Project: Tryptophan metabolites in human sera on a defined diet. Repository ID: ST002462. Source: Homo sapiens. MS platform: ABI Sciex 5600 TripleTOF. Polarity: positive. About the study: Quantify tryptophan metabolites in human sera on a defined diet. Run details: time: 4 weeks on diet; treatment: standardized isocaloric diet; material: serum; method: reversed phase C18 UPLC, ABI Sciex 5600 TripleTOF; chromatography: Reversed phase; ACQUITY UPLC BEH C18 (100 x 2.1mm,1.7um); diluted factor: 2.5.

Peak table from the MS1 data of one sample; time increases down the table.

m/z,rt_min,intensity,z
394.351,16.83,2.5e2,-
261.248,16.83,2.0e2,-
376.336,16.87,1.4e2,-
262.283,16.87,1.2e2,-
181.141,16.91,9.6e2,-
153.142,16.91,8.4e2,-
147.131,16.91,8.0e2,-
221.140,16.91,7.1e1,-
124.098,16.98,6.7e2,-
369.231,16.98,1.4e2,-
84.050,16.98,6.2e1,-
97.109,16.98,5.6e1,-
179.126,16.98,5.5e1,-
491.434,17.02,3.8e2,-
262.182,17.02,3.5e2,-
447.439,17.02,3.3e2,-
467.430,17.02,3.2e2,-
433.420,17.02,2.7e2,-
473.412,17.02,2.5e2,-
355.327,17.02,2.3e2,-
352.363,17.02,2.0e2,-
487.358,17.02,1.8e2,-
318.228,17.02,1.7e2,-
341.401,17.02,1.5e2,-
303.253,17.02,1.0e2,-
418.425,17.02,8.3e1,-
55.044,17.06,4.3e2,-
186.168,17.06,3.1e2,-
430.377,17.06,2.3e2,-
277.247,17.06,1.6e2,-
410.308,17.06,1.3e2,-
199.116,17.06,9.0e1,-
51.013,17.06,7.0e1,-
57.056,17.06,5.8e1,-
96.969,17.06,5.1e1,-
354.257,17.10,7.8e2,1
384.321,17.10,3.7e2,2
397.806,17.10,2.6e2,-
317.145,17.10,2.1e2,-
169.139,17.10,2.1e2,-
223.193,17.10,2.1e2,-
139.124,17.10,1.8e2,-
373.319,17.10,1.7e2,-
385.390,17.10,1.2e2,-
193.142,17.10,1.2e2,-
253.171,17.10,1.1e2,-
364.355,17.10,1.0e2,-
237.137,17.10,1.0e2,-
318.147,17.10,9.7e1,-
314.186,17.10,8.3e1,-
476.373,17.10,7.2e1,-
280.295,17.14,6.8e2,-
351.293,17.14,5.2e2,1
412.010,17.14,2.3e2,-
391.824,17.14,1.9e2,-
408.799,17.14,1.8e2,-
402.822,17.14,1.4e2,-
390.098,17.14,1.3e2,-
121.039,17.14,8.9e1,-
61.011,17.14,6.1e1,-
407.299,17.14,6.0e1,-
70.996,17.14,4.9e1,-
167.051,17.17,9.9e2,-
429.293,17.17,5.9e2,1
393.309,17.17,2.4e2,2
383.343,17.17,2.3e2,-
303.255,17.17,2.1e2,-
299.294,17.17,2.0e2,-
481.314,17.17,1.9e2,-
315.213,17.17,1.7e2,-
332.156,17.17,1.7e2,-
423.824,17.17,1.6e2,-
259.220,17.17,1.4e2,-
412.323,17.17,1.2e2,-
357.192,17.17,1.1e2,-
445.369,17.17,1.1e2,-
227.225,17.17,1.1e2,-
234.118,17.17,1.1e2,-
255.224,17.17,1.1e2,-
97.961,17.17,1.0e2,-
355.113,17.17,1.0e2,-
284.328,17.17,9.9e1,-
327.118,17.17,9.8e1,-
398.385,17.17,8.7e1,-
457.405,17.17,7.6e1,-
229.167,17.17,7.6e1,-
326.418,17.17,7.1e1,-
369.357,17.17,6.4e1,-
311.184,17.17,6.3e1,-
422.814,17.17,6.1e1,-
158.169,17.17,5.9e1,-
349.226,17.21,2.1e2,-
408.302,17.21,2.0e2,-
395.368,17.21,1.9e2,-
393.262,17.21,1.1e2,-
419.801,17.21,9.9e1,-
215.148,17.21,7.5e1,-
355.156,17.21,7.3e1,-
102.099,17.21,6.0e1,-
375.335,17.25,2.7e2,-
300.180,17.25,2.4e2,-
381.348,17.25,1.8e2,-
358.174,17.25,1.7e2,-
241.279,17.25,1.5e2,-
401.352,17.25,9.5e1,-
256.259,17.25,8.5e1,-
429.304,17.29,2.2e2,-
377.349,17.29,2.0e2,-
400.318,17.29,1.4e2,-
273.198,17.29,9.6e1,-
158.978,17.29,8.7e1,-
213.135,17.29,8.3e1,-
347.334,17.29,7.8e1,-
56.015,17.29,6.2e1,-
381.327,17.33,1.2e2,-
415.411,17.33,1.0e2,-
461.383,17.37,3.5e2,-
421.379,17.37,2.0e2,-
350.291,17.37,8.8e1,-
155.122,17.37,7.6e1,-
251.211,17.37,5.8e1,-
469.373,17.40,9.8e2,1
311.330,17.40,2.5e2,-
406.801,17.40,2.3e2,-
372.367,17.40,1.8e2,-
406.301,17.40,1.7e2,-
221.177,17.40,1.6e2,-
395.373,17.40,1.5e2,-
242.312,17.40,1.3e2,-
301.181,17.40,1.2e2,-
169.103,17.40,8.6e1,-
311.274,17.44,4.8e2,-
293.317,17.44,2.1e2,-
363.346,17.44,1.4e2,-
427.300,17.48,5.7e2,1
292.296,17.48,3.4e2,-
312.279,17.48,2.4e2,-
366.276,17.48,2.0e2,-
482.375,17.48,1.7e2,-
306.287,17.48,1.7e2,-
445.377,17.48,1.5e2,-
415.404,17.48,1.2e2,-
198.205,17.48,1.0e2,-
340.208,17.48,9.6e1,-
366.317,17.48,6.3e1,-
270.309,17.52,8.6e2,-
455.391,17.52,5.5e2,-
409.342,17.52,2.4e2,-
473.402,17.52,2.3e2,-
447.402,17.52,2.2e2,-
449.417,17.52,2.1e2,-
163.164,17.52,1.4e2,-
177.182,17.52,1.1e2,-
123.128,17.52,1.1e2,-
201.186,17.52,9.8e1,-
435.431,17.52,8.1e1,-
234.118,17.52,7.2e1,-
237.137,17.52,6.9e1,-
489.416,17.56,7.0e2,-
467.429,17.56,7.0e2,1
95.093,17.56,2.4e2,-
311.187,17.56,2.3e2,-
352.221,17.56,2.2e2,-
185.173,17.56,2.2e2,-
212.188,17.56,2.1e2,-
149.146,17.56,1.9e2,-
171.155,17.56,1.9e2,-
199.189,17.56,1.5e2,-
157.137,17.56,1.3e2,-
293.213,17.56,1.2e2,-
167.159,17.56,1.2e2,-
438.343,17.56,1.1e2,-
299.231,17.56,9.4e1,-
407.302,17.56,9.1e1,-
197.174,17.56,8.6e1,-
251.153,17.56,8.3e1,-
129.103,17.56,7.5e1,-
161.148,17.56,7.0e1,-
229.221,17.56,6.3e1,-
171.099,17.56,4.8e1,-
394.341,17.60,7.4e2,1
451.435,17.60,2.7e2,-
429.422,17.60,2.0e2,-
433.423,17.60,1.9e2,-
417.418,17.60,1.9e2,-
313.181,17.60,1.9e2,-
449.342,17.60,1.5e2,-
445.422,17.60,1.2e2,-
393.255,17.60,1.1e2,-
485.381,17.60,8.1e1,-
416.327,17.63,2.1e2,2
261.157,17.63,1.1e2,-
363.342,17.63,1.1e2,-
193.178,17.63,6.9e1,-
397.387,17.63,5.9e1,-
97.961,17.63,5.3e1,-
433.383,17.67,2.6e2,-
385.354,17.67,1.9e2,-
239.263,17.67,1.8e2,-
442.356,17.67,1.6e2,-
480.394,17.67,1.4e2,-
385.378,17.67,1.4e2,-
477.450,17.67,1.2e2,-
372.321,17.67,1.1e2,-
397.383,17.67,1.1e2,-
398.391,17.67,9.5e1,-
313.310,17.71,1.0e3,1
461.380,17.71,1.5e2,-
257.270,17.71,1.2e2,-
365.308,17.71,1.2e2,-
367.345,17.71,1.2e2,-
355.149,17.71,1.0e2,-
185.135,17.71,9.9e1,-
157.099,17.71,7.4e1,-
271.218,17.71,7.0e1,-
229.167,17.71,5.8e1,-
179.125,17.71,5.3e1,-
352.836,17.71,5.1e1,-
331.323,17.75,6.2e2,-
299.298,17.75,1.9e2,-
339.384,17.75,1.3e2,-
445.424,17.75,9.4e1,-
311.181,17.75,7.5e1,-
239.115,17.79,1.0e2,-
285.198,17.79,9.4e1,-
295.181,17.79,7.3e1,-
70.996,17.79,4.9e1,-
293.206,17.79,4.5e1,-
303.252,17.83,1.7e2,-
400.318,17.83,1.5e2,-
394.311,17.83,1.4e2,-
435.401,17.83,1.2e2,-
226.203,17.83,1.1e2,-
194.138,17.83,7.9e1,-
366.351,17.83,4.7e1,-
281.422,17.86,3.9e2,-
407.800,17.86,3.0e2,2
371.275,17.86,1.0e2,-
92.044,17.86,1.0e2,-
336.365,17.86,7.6e1,-
271.149,17.86,6.7e1,-
368.231,17.86,4.9e1,-
247.270,17.90,7.8e2,1
270.309,17.90,5.7e2,1
304.297,17.90,5.3e2,-
261.175,17.90,4.9e2,-
390.821,17.90,4.9e2,-
339.328,17.90,3.1e2,-
279.125,17.90,2.5e2,-
354.377,17.90,2.3e2,-
320.233,17.90,1.8e2,-
395.378,17.90,1.6e2,-
417.348,17.90,1.5e2,-
488.429,17.90,1.4e2,-
229.241,17.90,1.3e2,-
242.309,17.90,1.2e2,-
191.199,17.90,1.2e2,-
405.314,17.90,1.2e2,-
151.126,17.90,1.1e2,-
234.119,17.90,1.1e2,-
243.238,17.90,1.0e2,-
386.306,17.90,9.7e1,-
327.121,17.90,9.5e1,-
251.153,17.90,8.9e1,-
163.164,17.90,8.5e1,-
236.195,17.94,1.6e2,-
343.241,17.94,1.1e2,-
283.207,17.94,9.4e1,-
269.256,17.98,6.3e2,-
349.252,17.98,5.4e2,-
235.193,17.98,4.7e2,-
221.177,17.98,4.1e2,-
361.208,17.98,3.7e2,-
491.433,17.98,3.3e2,-
467.419,17.98,2.8e2,-
308.285,17.98,1.6e2,-
167.123,17.98,1.4e2,-
137.145,17.98,1.4e2,-
151.162,17.98,1.4e2,-
346.315,17.98,1.3e2,-
135.129,17.98,1.2e2,-
384.337,17.98,1.1e2,-
203.199,17.98,1.1e2,-
193.142,17.98,1.1e2,-
181.140,17.98,9.4e1,-
336.167,17.98,8.8e1,-
242.314,17.98,7.5e1,-
367.674,18.02,7.9e2,2
379.201,18.02,6.5e2,-
369.173,18.02,1.6e2,-
413.374,18.06,2.0e2,1
458.408,18.06,1.8e2,-
473.424,18.06,1.4e2,-
257.204,18.06,9.3e1,-
475.398,18.06,7.4e1,-
214.203,18.09,7.4e2,-
212.187,18.09,2.6e2,-
197.174,18.09,2.3e2,-
195.158,18.09,1.2e2,-
386.301,18.09,8.1e1,-
255.223,18.09,5.8e1,-
81.075,18.09,5.0e1,-
394.340,18.13,6.7e2,-
417.423,18.13,1.6e2,-
348.327,18.13,1.6e2,-
421.383,18.13,1.3e2,-
497.405,18.13,7.6e1,-
277.249,18.13,5.2e1,-
407.395,18.13,5.1e1,-
469.437,18.13,4.9e1,-
496.482,18.17,2.0e2,-
265.303,18.17,1.8e2,-
215.150,18.17,8.5e1,-
187.080,18.17,7.3e1,-
196.125,18.17,4.9e1,-
457.407,18.21,5.0e2,-
367.380,18.21,2.3e2,-
341.344,18.21,1.6e2,-
430.362,18.21,1.4e2,-
415.325,18.21,1.4e2,-
378.795,18.21,1.2e2,-
327.241,18.21,1.1e2,-
322.802,18.21,9.9e1,-
213.168,18.21,9.5e1,-
350.298,18.21,9.4e1,-
452.454,18.21,6.5e1,-
372.145,18.21,4.2e1,-
352.334,18.25,5.6e2,2
381.298,18.25,2.9e2,-
383.341,18.25,2.0e2,-
54.036,18.25,9.7e1,-
364.324,18.25,5.9e1,-
264.298,18.29,7.5e2,-
465.402,18.29,2.6e2,-
383.834,18.29,1.6e2,-
402.314,18.29,1.5e2,-
326.413,18.29,1.5e2,-
420.372,18.29,1.4e2,-
403.321,18.29,1.3e2,-
381.795,18.29,1.1e2,-
384.839,18.29,8.7e1,-
309.167,18.29,7.0e1,-
287.267,18.29,5.9e1,-
267.151,18.29,4.7e1,-
400.812,18.32,3.2e2,2
315.292,18.32,2.3e2,2
443.388,18.32,2.0e2,-
293.243,18.32,5.9e1,-
351.219,18.32,5.1e1,-
345.333,18.36,1.3e2,-
335.262,18.36,8.3e1,-
381.415,18.36,7.2e1,-
367.211,18.36,4.3e1,-
339.330,18.40,8.6e2,1
385.392,18.40,3.7e2,-
342.740,18.40,1.4e2,-
51.013,18.40,6.3e1,-
57.056,18.40,6.1e1,-
67.045,18.40,5.5e1,-
303.264,18.44,7.8e2,-
211.191,18.44,7.3e2,1
197.174,18.44,7.1e2,1
344.830,18.44,7.0e2,-
225.209,18.44,7.0e2,-
319.231,18.44,5.6e2,-
325.250,18.44,5.5e2,1
111.126,18.44,5.4e2,-
193.179,18.44,5.4e2,1
380.298,18.44,5.2e2,-
125.144,18.44,5.1e2,-
179.161,18.44,5.0e2,-
342.243,18.44,4.6e2,-
183.157,18.44,4.6e2,-
139.161,18.44,4.4e2,-
169.140,18.44,4.3e2,-
171.155,18.44,4.2e2,-
185.173,18.44,4.2e2,-
165.144,18.44,4.0e2,-
379.328,18.44,4.0e2,-
97.109,18.44,3.9e2,-
199.190,18.44,3.8e2,-
221.250,18.44,3.5e2,-
153.178,18.44,3.3e2,-
175.166,18.44,3.0e2,-
189.183,18.44,2.9e2,-
179.197,18.44,2.9e2,-
157.138,18.44,2.8e2,-
247.267,18.44,2.7e2,-
221.213,18.44,2.6e2,-
185.095,18.44,2.4e2,-
151.127,18.44,2.3e2,-
153.142,18.44,2.1e2,-
445.383,18.44,1.9e2,-
147.130,18.44,1.8e2,-
143.120,18.44,1.8e2,-
149.146,18.44,1.8e2,-
401.813,18.44,1.7e2,-
139.124,18.44,1.7e2,-
308.284,18.44,1.6e2,-
183.192,18.44,1.6e2,-
